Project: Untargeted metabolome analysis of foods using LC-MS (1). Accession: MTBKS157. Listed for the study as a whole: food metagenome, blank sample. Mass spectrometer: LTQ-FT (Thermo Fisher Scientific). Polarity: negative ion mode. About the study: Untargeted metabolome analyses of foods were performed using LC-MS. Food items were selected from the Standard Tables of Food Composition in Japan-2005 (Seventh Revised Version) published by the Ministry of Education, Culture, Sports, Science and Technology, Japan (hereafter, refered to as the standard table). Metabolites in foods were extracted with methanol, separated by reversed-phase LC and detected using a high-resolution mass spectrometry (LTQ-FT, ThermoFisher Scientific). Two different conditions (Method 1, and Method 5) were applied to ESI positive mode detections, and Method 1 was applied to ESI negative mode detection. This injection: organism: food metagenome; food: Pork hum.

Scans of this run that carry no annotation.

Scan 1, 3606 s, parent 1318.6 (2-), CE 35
Peak|Peak m/z|Height
1|1159.4|66
2|1201.4|999
3|1202.1|47
4|1255.6|47
5|1393.8|97
6|1435.5|794
7|1477.7|103

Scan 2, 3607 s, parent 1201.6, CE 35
Peak|Peak m/z|Height
1|719.5|48
2|749.5|65
3|763.5|49
4|863.4|43
5|871.6|60
6|907.5|62
7|923.5|117
8|925.5|143
9|949.4|66
10|967.4|589
11|977.4|55
12|995.5|152
13|1009.5|70
14|1013.5|142
15|1031.5|51
16|1051.5|169
17|1141.6|340
18|1159.5|999

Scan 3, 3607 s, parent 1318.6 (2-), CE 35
Peak|Peak m/z|Height
1|1159.6|54
2|1160.7|57
3|1201.6|999
4|1202.6|868
5|1203.6|80
6|1243.4|21
7|1244.5|26
8|1393.6|26
9|1394.6|39
10|1435.6|764
11|1436.6|886
12|1437.6|98
13|1477.5|56
14|1478.5|44

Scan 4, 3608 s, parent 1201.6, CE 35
Peak|Peak m/z|Height
1|719.4|73
2|763.5|50
3|863.5|73
4|871.6|100
5|907.5|100
6|923.6|82
7|925.6|154
8|949.3|87
9|967.5|484
10|995.5|211
11|1009.5|130
12|1013.6|188
13|1031.6|64
14|1051.7|138
15|1055.4|45
16|1141.6|313
17|1159.0|46
18|1159.6|999

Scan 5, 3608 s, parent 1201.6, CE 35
Peak|Peak m/z|Height
1|763.5|76
2|907.4|75
3|923.4|107
4|925.5|107
5|926.5|81
6|967.5|510
7|968.5|271
8|995.5|179
9|996.6|81
10|1009.6|111
11|1013.4|155
12|1014.5|100
13|1031.5|85
14|1051.6|142
15|1141.5|371
16|1142.5|173
17|1159.5|999
18|1160.6|576

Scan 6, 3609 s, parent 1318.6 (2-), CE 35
Peak|Peak m/z|Height
1|1159.6|59
2|1201.5|999
3|1393.6|47
4|1435.5|978
5|1477.3|28

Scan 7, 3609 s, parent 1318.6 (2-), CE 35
Peak|Peak m/z|Height
1|1159.6|67
2|1201.6|999
3|1202.6|252
4|1393.8|27
5|1435.6|915
6|1436.6|298
7|1477.5|33

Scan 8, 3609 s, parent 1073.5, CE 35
Peak|Peak m/z|Height
1|363.4|240
2|713.1|488
3|779.7|197
4|795.5|89
5|799.2|511
6|941.4|279
7|943.4|296
8|976.9|190
9|1011.7|266
10|1013.8|464
11|1020.1|357
12|1036.3|172
13|1055.0|999
14|1061.8|578

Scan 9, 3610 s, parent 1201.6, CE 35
Peak|Peak m/z|Height
1|871.4|120
2|907.3|142
3|925.5|89
4|926.5|84
5|967.5|658
6|968.6|275
7|995.4|121
8|1009.4|129
9|1010.5|101
10|1013.5|183
11|1031.5|73
12|1051.4|177
13|1052.5|95
14|1055.5|74
15|1141.6|267
16|1142.6|201
17|1159.6|999
18|1160.7|581

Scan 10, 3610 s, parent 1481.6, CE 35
Peak|Peak m/z|Height
1|405.7|57
2|928.7|450
3|1047.6|118
4|1113.6|297
5|1155.8|130
6|1232.4|115
7|1235.1|553
8|1243.3|152
9|1319.4|133
10|1348.0|540
11|1373.5|270
12|1421.7|333
13|1439.5|539
14|1461.6|999
15|1463.8|551

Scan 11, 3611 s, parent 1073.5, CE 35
Peak|Peak m/z|Height
1|437.4|176
2|591.3|295
3|687.7|51
4|746.6|336
5|773.8|76
6|895.7|113
7|911.7|250
8|993.6|409
9|1013.2|500
10|1037.2|395
11|1055.3|999

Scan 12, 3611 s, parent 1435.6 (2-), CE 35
Peak|Peak m/z|Height
1|877.4|291
2|919.4|179
3|923.5|114
4|1025.5|167
5|1075.4|228
6|1093.5|237
7|1151.4|124
8|1169.5|191
9|1187.6|518
10|1205.5|367
11|1229.5|482
12|1247.5|687
13|1271.6|198
14|1273.6|275
15|1289.4|462
16|1375.6|447
17|1393.5|999
18|1417.4|308

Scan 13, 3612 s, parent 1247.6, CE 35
Peak|Peak m/z|Height
1|941.2|79
2|951.5|77
3|952.8|120
4|963.6|123
5|978.5|160
6|986.5|61
7|1011.4|143
8|1016.0|93
9|1043.6|271
10|1058.4|451
11|1085.6|76
12|1103.6|885
13|1107.6|62
14|1112.7|133
15|1145.6|676
16|1185.9|311
17|1205.6|999
18|1229.6|208

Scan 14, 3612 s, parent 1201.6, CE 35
Peak|Peak m/z|Height
1|871.6|112
2|907.5|94
3|923.5|93
4|925.5|151
5|949.4|90
6|967.5|537
7|968.5|200
8|995.5|108
9|996.6|107
10|1009.4|98
11|1013.6|153
12|1014.5|93
13|1051.6|190
14|1052.5|93
15|1141.5|325
16|1142.7|242
17|1159.5|999
18|1160.7|461

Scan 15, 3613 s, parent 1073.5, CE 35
Peak|Peak m/z|Height
1|498.1|235
2|537.5|721
3|808.4|236
4|993.5|999
5|1014.7|684
6|1055.7|418

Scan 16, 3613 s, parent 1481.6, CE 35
Peak|Peak m/z|Height
1|890.2|144
2|1073.3|423
3|1258.8|684
4|1264.7|572
5|1335.6|359
6|1419.7|999
7|1421.4|377
8|1450.9|265
9|1460.7|775
10|1461.6|175
11|1463.9|486

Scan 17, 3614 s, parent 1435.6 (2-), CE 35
Peak|Peak m/z|Height
1|817.4|142
2|877.4|363
3|919.4|224
4|1025.5|172
5|1075.4|260
6|1093.5|171
7|1169.6|308
8|1187.6|422
9|1205.6|341
10|1211.6|137
11|1229.5|508
12|1247.5|970
13|1271.5|203
14|1273.5|158
15|1289.5|547
16|1375.7|534
17|1393.5|999
18|1417.5|243

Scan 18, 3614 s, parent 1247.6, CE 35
Peak|Peak m/z|Height
1|782.8|190
2|870.5|347
3|909.5|208
4|924.4|176
5|941.8|401
6|1043.6|614
7|1057.4|676
8|1103.7|999
9|1114.6|179
10|1145.3|413
11|1172.4|374
12|1185.3|568
13|1190.7|193
14|1203.0|166
15|1205.2|208
16|1205.8|507
17|1225.1|327
18|1229.0|355

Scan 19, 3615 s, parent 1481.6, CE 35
Peak|Peak m/z|Height
1|602.3|108
2|929.4|235
3|956.7|129
4|1118.6|314
5|1244.6|111
6|1298.7|111
7|1315.4|999
8|1335.8|187
9|1378.2|141
10|1402.0|296
11|1419.6|220
12|1460.8|720
13|1461.6|658

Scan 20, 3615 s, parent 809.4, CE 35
Peak|Peak m/z|Height
1|337.8|37
2|392.3|74
3|439.5|37
4|451.4|189
5|469.5|27
6|471.4|412
7|479.4|37
8|483.5|37
9|511.5|71
10|513.4|93
11|539.5|243
12|567.3|88
13|585.6|44
14|611.5|61
15|629.5|999
16|642.0|31
17|647.5|112
18|747.2|28

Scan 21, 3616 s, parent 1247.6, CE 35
Peak|Peak m/z|Height
1|906.7|167
2|929.8|102
3|941.3|113
4|971.1|133
5|980.5|83
6|999.3|106
7|1021.9|126
8|1058.7|375
9|1066.8|94
10|1103.7|614
11|1145.6|379
12|1182.8|146
13|1185.7|272
14|1186.7|222
15|1187.6|238
16|1205.6|999
17|1225.3|356
18|1229.9|117

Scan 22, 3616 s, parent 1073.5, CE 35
Peak|Peak m/z|Height
1|519.3|138
2|627.2|318
3|634.5|75
4|747.4|115
5|753.5|311
6|850.4|178
7|882.1|339
8|882.7|122
9|883.5|844
10|889.6|357
11|912.4|155
12|949.8|310
13|1012.5|272
14|1038.4|388
15|1043.6|477
16|1044.6|526
17|1056.0|999
18|1056.8|62

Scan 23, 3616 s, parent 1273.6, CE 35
Peak|Peak m/z|Height
1|863.5|80
2|881.6|151
3|905.4|62
4|923.5|192
5|967.4|275
6|989.5|121
7|1007.5|175
8|1025.5|416
9|1043.5|480
10|1051.6|109
11|1061.6|103
12|1067.6|126
13|1085.5|289
14|1093.4|236
15|1103.6|79
16|1189.6|64
17|1213.5|365
18|1231.6|999

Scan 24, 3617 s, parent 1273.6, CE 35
Peak|Peak m/z|Height
1|719.6|84
2|863.4|154
3|881.6|142
4|923.4|149
5|967.5|250
6|989.6|111
7|1007.6|212
8|1009.3|126
9|1025.6|621
10|1043.6|383
11|1051.6|125
12|1061.6|127
13|1067.4|169
14|1085.6|290
15|1093.5|159
16|1189.7|73
17|1213.6|392
18|1231.5|999

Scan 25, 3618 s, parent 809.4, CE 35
Peak|Peak m/z|Height
1|431.1|41
2|451.4|299
3|469.5|35
4|471.4|308
5|479.4|37
6|491.4|40
7|493.3|51
8|519.5|43
9|539.4|265
10|553.5|40
11|567.3|116
12|585.7|38
13|611.4|52
14|629.4|999
15|647.5|89
16|721.5|38
17|747.6|36
18|765.4|72

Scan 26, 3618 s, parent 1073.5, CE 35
Peak|Peak m/z|Height
1|642.4|470
2|893.8|306
3|900.6|89
4|1016.1|583
5|1017.8|239
6|1030.5|999
7|1038.5|88
8|1052.1|290
9|1055.3|322
10|1056.9|104

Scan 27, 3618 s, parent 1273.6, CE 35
Peak|Peak m/z|Height
1|863.5|244
2|881.6|179
3|923.4|229
4|967.5|227
5|1007.6|223
6|1025.5|734
7|1026.5|284
8|1043.5|602
9|1044.6|310
10|1061.5|185
11|1067.4|249
12|1085.4|288
13|1086.6|197
14|1093.5|270
15|1213.5|412
16|1214.6|195
17|1231.5|999
18|1232.7|579

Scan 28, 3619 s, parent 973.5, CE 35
Peak|Peak m/z|Height
1|488.4|161
2|620.8|122
3|647.4|384
4|669.4|313
5|720.7|274
6|749.4|137
7|811.3|177
8|826.3|161
9|840.5|120
10|858.5|255
11|893.6|192
12|901.0|143
13|911.1|999
14|929.6|728
15|940.9|581
16|941.7|549
17|951.1|148
18|955.3|451

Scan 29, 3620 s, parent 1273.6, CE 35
Peak|Peak m/z|Height
1|827.5|114
2|845.6|103
3|863.4|104
4|881.4|141
5|923.4|168
6|967.5|185
7|989.6|104
8|1007.5|219
9|1009.3|106
10|1025.5|853
11|1043.4|578
12|1051.6|110
13|1061.6|139
14|1067.4|242
15|1085.5|290
16|1093.7|277
17|1213.6|433
18|1231.6|999

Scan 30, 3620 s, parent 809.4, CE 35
Peak|Peak m/z|Height
1|451.5|280
2|471.5|324
3|511.6|76
4|513.4|56
5|539.4|168
6|553.6|68
7|554.3|49
8|567.7|180
9|611.4|53
10|629.5|999
11|647.6|289
12|728.5|62
13|747.5|67
14|751.6|82
15|765.3|67
16|793.5|57
17|795.1|65
18|799.5|53

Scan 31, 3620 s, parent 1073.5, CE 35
Peak|Peak m/z|Height
1|571.6|205
2|635.1|999
3|641.7|63
4|835.3|361
5|861.9|714
6|890.4|321
7|911.4|532
8|958.7|235
9|976.7|389
10|1015.9|431
11|1039.0|274
12|1056.3|276
13|1060.6|725

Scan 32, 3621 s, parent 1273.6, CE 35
Peak|Peak m/z|Height
1|863.4|156
2|923.5|262
3|967.6|239
4|1007.5|246
5|1009.4|218
6|1025.5|784
7|1026.6|349
8|1043.5|713
9|1044.5|390
10|1061.6|186
11|1067.5|268
12|1068.5|178
13|1085.4|427
14|1093.5|429
15|1213.5|430
16|1214.7|277
17|1231.6|999
18|1232.6|636

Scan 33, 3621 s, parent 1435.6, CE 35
Peak|Peak m/z|Height
1|877.6|296
2|919.5|183
3|961.4|103
4|1025.7|131
5|1075.2|222
6|1093.5|113
7|1169.6|253
8|1187.5|468
9|1205.7|269
10|1211.6|116
11|1229.4|404
12|1247.5|819
13|1273.6|315
14|1289.3|479
15|1331.4|92
16|1375.5|343
17|1393.6|999
18|1417.4|223

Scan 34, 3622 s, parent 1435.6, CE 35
Peak|Peak m/z|Height
1|877.8|281
2|1075.3|276
3|1093.5|265
4|1169.5|273
5|1187.5|595
6|1188.5|277
7|1205.7|294
8|1229.4|587
9|1247.5|788
10|1248.5|298
11|1273.6|261
12|1289.5|494
13|1290.6|361
14|1375.4|350
15|1393.6|999
16|1394.7|658
17|1417.2|408
18|1418.4|288

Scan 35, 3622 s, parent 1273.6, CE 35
Peak|Peak m/z|Height
1|923.4|320
2|924.5|200
3|967.4|273
4|1007.5|240
5|1008.6|229
6|1025.5|798
7|1026.6|376
8|1043.7|746
9|1044.6|367
10|1061.6|231
11|1067.5|247
12|1085.5|390
13|1086.3|220
14|1093.5|376
15|1213.5|280
16|1214.6|255
17|1231.6|999
18|1232.6|510

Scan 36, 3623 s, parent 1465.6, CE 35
Peak|Peak m/z|Height
1|1389.5|999
2|1429.1|316
3|1437.0|584
4|1445.5|652
5|1448.0|496

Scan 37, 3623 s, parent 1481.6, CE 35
Peak|Peak m/z|Height
1|1073.3|97
2|1158.5|284
3|1232.0|128
4|1275.3|514
5|1360.6|473
6|1402.2|128
7|1407.6|154
8|1421.7|229
9|1433.2|118
10|1443.8|999
11|1459.6|510

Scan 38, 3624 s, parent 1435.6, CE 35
Peak|Peak m/z|Height
1|1076.4|202
2|1170.4|232
3|1188.6|263
4|1189.8|233
5|1206.5|280
6|1230.5|368
7|1231.5|234
8|1248.4|482
9|1249.3|520
10|1273.4|203
11|1274.6|244
12|1290.5|609
13|1291.6|248
14|1376.3|438
15|1394.1|227
16|1394.7|999
17|1395.5|523
18|1418.5|391

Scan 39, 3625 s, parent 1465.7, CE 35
Peak|Peak m/z|Height
1|1302.6|139
2|1389.7|310
3|1423.1|999
4|1429.9|109
5|1445.7|150

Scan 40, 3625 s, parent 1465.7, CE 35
Peak|Peak m/z|Height
1|907.9|179
2|1206.0|524
3|1304.7|215
4|1306.0|999
5|1415.6|180
6|1419.7|163
7|1437.1|375

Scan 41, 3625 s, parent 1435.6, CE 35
Peak|Peak m/z|Height
1|877.5|248
2|919.3|211
3|1075.2|188
4|1169.6|355
5|1187.6|468
6|1205.6|338
7|1229.4|481
8|1230.5|202
9|1247.5|713
10|1248.5|251
11|1273.7|220
12|1289.6|536
13|1375.6|362
14|1376.6|237
15|1393.5|999
16|1394.6|544
17|1417.5|294
18|1418.5|244

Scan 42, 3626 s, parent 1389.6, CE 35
Peak|Peak m/z|Height
1|863.6|215
2|923.5|162
3|967.5|311
4|995.5|306
5|1013.5|166
6|1037.4|138
7|1093.5|212
8|1105.6|233
9|1123.5|465
10|1141.6|999
11|1159.5|597
12|1183.6|559
13|1201.5|799
14|1225.6|140
15|1243.6|467
16|1329.6|217
17|1347.6|936
18|1371.4|909

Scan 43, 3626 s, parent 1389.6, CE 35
Peak|Peak m/z|Height
1|863.4|189
2|967.4|261
3|995.5|226
4|996.7|214
5|1123.5|334
6|1124.5|204
7|1141.5|999
8|1142.5|648
9|1159.5|500
10|1160.5|266
11|1183.5|602
12|1201.4|636
13|1202.5|336
14|1243.6|343
15|1347.6|803
16|1348.7|416
17|1371.5|693
18|1372.6|427

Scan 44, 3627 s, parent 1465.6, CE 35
Peak|Peak m/z|Height
1|618.5|255
2|1242.7|248
3|1290.6|194
4|1380.6|166
5|1383.3|230
6|1390.1|661
7|1390.8|203
8|1404.6|585
9|1423.8|853
10|1444.7|999
11|1445.4|198
12|1446.6|238

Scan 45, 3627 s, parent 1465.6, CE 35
Peak|Peak m/z|Height
1|1027.1|379
2|1206.0|179
3|1305.9|774
4|1390.9|472
5|1408.4|131
6|1426.3|374
7|1445.7|999
8|1451.2|155

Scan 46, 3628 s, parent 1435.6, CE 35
Peak|Peak m/z|Height
1|877.4|313
2|919.4|257
3|1075.4|213
4|1093.5|257
5|1169.5|339
6|1187.6|395
7|1205.5|315
8|1229.5|596
9|1247.6|507
10|1248.5|275
11|1273.6|286
12|1289.4|452
13|1290.5|259
14|1331.5|215
15|1375.4|417
16|1393.6|999
17|1394.6|442
18|1417.4|307

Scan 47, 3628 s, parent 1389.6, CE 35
Peak|Peak m/z|Height
1|863.5|235
2|967.4|225
3|977.5|128
4|995.6|284
5|1009.5|99
6|1013.5|112
7|1105.5|152
8|1123.6|389
9|1141.5|999
10|1159.6|511
11|1183.6|421
12|1201.1|180
13|1201.7|447
14|1243.5|320
15|1329.5|120
16|1347.6|851
17|1370.8|102
18|1371.5|691

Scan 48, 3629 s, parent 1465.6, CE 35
Peak|Peak m/z|Height
1|1155.4|660
2|1217.4|999
3|1231.5|249
4|1305.0|97
5|1306.1|122
6|1420.0|109
7|1449.7|489

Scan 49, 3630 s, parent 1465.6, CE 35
Peak|Peak m/z|Height
1|814.5|61
2|1028.8|176
3|1205.9|262
4|1305.8|999
5|1418.4|92
6|1445.4|301
7|1448.1|131

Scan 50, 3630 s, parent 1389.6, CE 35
Peak|Peak m/z|Height
1|719.4|119
2|863.5|115
3|923.6|153
4|967.4|228
5|977.6|143
6|995.4|270
7|1055.6|120
8|1093.6|225
9|1105.7|139
10|1123.5|400
11|1141.6|844
12|1159.7|599
13|1183.5|478
14|1201.4|524
15|1243.6|315
16|1329.4|127
17|1347.5|752
18|1371.5|999

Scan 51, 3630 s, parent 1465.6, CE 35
Peak|Peak m/z|Height
1|1307.1|205
2|1387.8|509
3|1391.6|999
4|1408.7|547
5|1419.5|326
6|1436.4|587
7|1445.8|761

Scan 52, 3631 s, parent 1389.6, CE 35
Peak|Peak m/z|Height
1|967.3|400
2|977.5|242
3|995.5|328
4|1093.5|260
5|1123.5|472
6|1141.6|999
7|1142.6|557
8|1159.5|600
9|1160.5|348
10|1183.5|579
11|1184.6|286
12|1201.5|959
13|1202.6|349
14|1243.5|381
15|1347.6|897
16|1348.6|554
17|1371.4|815
18|1372.6|452

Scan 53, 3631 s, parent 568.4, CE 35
Peak|Peak m/z|Height
1|508.4|999

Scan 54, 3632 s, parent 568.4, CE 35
Peak|Peak m/z|Height
1|508.4|999

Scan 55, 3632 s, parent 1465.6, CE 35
Peak|Peak m/z|Height
1|958.2|220
2|1129.9|999
3|1140.0|164
4|1306.8|68
5|1332.5|773
6|1446.7|690

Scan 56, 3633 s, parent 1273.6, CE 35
Peak|Peak m/z|Height
1|864.6|311
2|923.3|172
3|924.6|317
4|968.5|229
5|990.6|164
6|1008.6|222
7|1026.6|611
8|1027.5|267
9|1044.5|883
10|1045.6|258
11|1062.5|181
12|1086.3|406
13|1094.5|408
14|1095.5|251
15|1214.6|260
16|1215.6|284
17|1232.5|999
18|1233.6|412

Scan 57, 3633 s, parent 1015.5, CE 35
Peak|Peak m/z|Height
1|316.4|188
2|594.4|395
3|613.6|40
4|708.2|221
5|777.1|278
6|815.8|87
7|833.0|29
8|849.8|233
9|871.7|137
10|913.9|257
11|917.5|218
12|928.7|121
13|942.7|95
14|959.9|132
15|997.3|999
16|998.3|82

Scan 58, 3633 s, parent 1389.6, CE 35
Peak|Peak m/z|Height
1|863.5|193
2|877.6|212
3|967.6|235
4|995.5|300
5|1123.5|325
6|1141.5|904
7|1142.5|394
8|1159.5|585
9|1160.6|345
10|1183.5|485
11|1184.4|249
12|1201.5|684
13|1202.5|365
14|1243.4|297
15|1347.6|999
16|1348.7|561
17|1371.4|772
18|1372.4|685

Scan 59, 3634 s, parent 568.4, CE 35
Peak|Peak m/z|Height
1|508.4|999

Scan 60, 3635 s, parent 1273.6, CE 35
Peak|Peak m/z|Height
1|864.5|176
2|882.4|192
3|924.6|291
4|968.4|374
5|990.5|177
6|1008.4|216
7|1026.5|691
8|1027.6|255
9|1043.5|153
10|1044.6|685
11|1062.5|184
12|1068.5|257
13|1086.6|528
14|1094.5|373
15|1214.5|324
16|1215.5|151
17|1232.6|999
18|1233.6|340

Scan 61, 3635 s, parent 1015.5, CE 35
Peak|Peak m/z|Height
1|327.2|433
2|467.2|49
3|527.4|75
4|541.0|686
5|576.5|244
6|594.5|150
7|851.6|191
8|916.7|162
9|938.3|138
10|939.9|335
11|949.8|109
12|955.8|436
13|966.2|119
14|970.2|183
15|972.7|353
16|984.3|543
17|997.6|999

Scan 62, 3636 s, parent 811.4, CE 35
Peak|Peak m/z|Height
1|425.5|68
2|453.4|255
3|455.1|55
4|465.5|71
5|471.7|53
6|473.4|335
7|507.7|55
8|541.5|195
9|565.4|62
10|631.5|999
11|649.6|145
12|731.5|48
13|748.3|71
14|749.4|157
15|767.4|127
16|789.6|163
17|792.3|56
18|802.6|61

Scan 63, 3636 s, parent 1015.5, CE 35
Peak|Peak m/z|Height
1|717.4|155
2|751.7|121
3|834.8|139
4|836.6|378
5|910.5|52
6|958.8|999

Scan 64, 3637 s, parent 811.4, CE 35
Peak|Peak m/z|Height
1|343.6|67
2|425.5|101
3|441.3|68
4|453.3|178
5|468.3|74
6|473.5|389
7|481.6|65
8|483.5|70
9|541.5|424
10|543.5|130
11|569.7|77
12|587.3|86
13|631.4|999
14|633.3|114
15|649.5|109
16|724.2|84
17|767.6|111
18|793.8|145

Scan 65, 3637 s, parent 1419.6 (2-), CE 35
Peak|Peak m/z|Height
1|863.5|244
2|881.5|211
3|923.5|186
4|967.6|324
5|991.4|179
6|1025.3|267
7|1043.5|170
8|1067.5|198
9|1085.4|202
10|1135.5|173
11|1153.5|429
12|1171.5|999
13|1189.6|813
14|1213.5|645
15|1231.4|936
16|1273.5|698
17|1377.5|759
18|1401.5|904

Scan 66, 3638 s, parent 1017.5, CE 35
Peak|Peak m/z|Height
1|403.7|118
2|661.4|86
3|747.6|339
4|775.5|224
5|805.3|999
6|840.5|153
7|957.7|193
8|973.3|189
9|981.0|118
10|998.5|353
11|999.6|444

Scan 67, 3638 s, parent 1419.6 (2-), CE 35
Peak|Peak m/z|Height
1|1093.5|328
2|1154.5|322
3|1171.7|786
4|1172.7|999
5|1189.7|621
6|1190.7|583
7|1213.7|808
8|1214.8|275
9|1231.5|510
10|1232.5|474
11|1255.5|234
12|1273.6|286
13|1274.6|313
14|1377.7|519
15|1378.7|745
16|1401.5|613
17|1402.5|869
18|1952.3|319

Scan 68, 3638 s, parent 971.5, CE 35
Peak|Peak m/z|Height
1|451.5|192
2|469.9|219
3|517.8|193
4|539.6|291
5|567.7|132
6|611.4|377
7|629.6|190
8|645.5|334
9|747.7|311
10|781.5|157
11|809.6|216
12|841.4|131
13|842.5|374
14|909.2|374
15|909.8|836
16|926.6|244
17|927.5|293
18|953.5|999

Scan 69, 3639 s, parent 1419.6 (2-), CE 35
Peak|Peak m/z|Height
1|923.5|189
2|967.5|158
3|1009.6|149
4|1025.4|160
5|1043.6|152
6|1067.5|131
7|1085.6|145
8|1135.5|138
9|1153.6|247
10|1171.5|984
11|1189.6|698
12|1213.6|579
13|1231.5|999
14|1273.5|331
15|1315.3|156
16|1377.6|570
17|1401.1|136
18|1401.7|462

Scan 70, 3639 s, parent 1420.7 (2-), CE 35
Peak|Peak m/z|Height
1|863.5|225
2|1025.5|269
3|1093.5|262
4|1153.7|248
5|1171.6|999
6|1172.6|530
7|1189.5|471
8|1190.6|476
9|1213.6|580
10|1214.6|233
11|1231.5|611
12|1232.6|544
13|1273.5|372
14|1274.5|218
15|1377.6|774
16|1378.6|551
17|1401.5|694
18|1402.5|358

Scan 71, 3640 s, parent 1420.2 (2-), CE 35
Peak|Peak m/z|Height
1|863.5|195
2|967.6|193
3|1009.4|181
4|1025.6|285
5|1027.6|170
6|1043.5|208
7|1067.5|201
8|1093.5|208
9|1135.6|178
10|1153.6|502
11|1171.6|925
12|1189.6|738
13|1213.5|618
14|1231.4|999
15|1273.7|581
16|1377.5|769
17|1401.6|561
18|1996.2|527

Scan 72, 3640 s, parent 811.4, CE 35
Peak|Peak m/z|Height
1|423.5|27
2|425.5|94
3|441.5|74
4|453.5|131
5|471.3|62
6|473.5|378
7|505.7|24
8|527.5|40
9|541.5|237
10|543.6|141
11|569.7|58
12|587.7|59
13|631.0|127
14|631.6|999
15|649.6|190
16|767.5|89
17|778.3|38
18|779.5|37

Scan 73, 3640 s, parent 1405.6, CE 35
Peak|Peak m/z|Height
1|877.4|251
2|967.5|134
3|977.7|165
4|995.4|241
5|1013.5|174
6|1093.6|192
7|1139.5|496
8|1157.6|841
9|1175.6|355
10|1199.5|401
11|1217.6|637
12|1243.5|157
13|1259.6|228
14|1345.7|294
15|1363.6|999
16|1387.6|406
17|1389.6|356
18|1390.5|276

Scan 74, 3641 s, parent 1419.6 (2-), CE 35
Peak|Peak m/z|Height
1|877.4|262
2|923.4|224
3|1009.3|221
4|1025.6|233
5|1153.5|430
6|1171.5|999
7|1172.6|525
8|1189.6|653
9|1190.6|219
10|1213.4|734
11|1214.5|270
12|1231.5|905
13|1232.6|393
14|1273.4|709
15|1377.6|660
16|1378.6|539
17|1401.5|803
18|1402.5|355
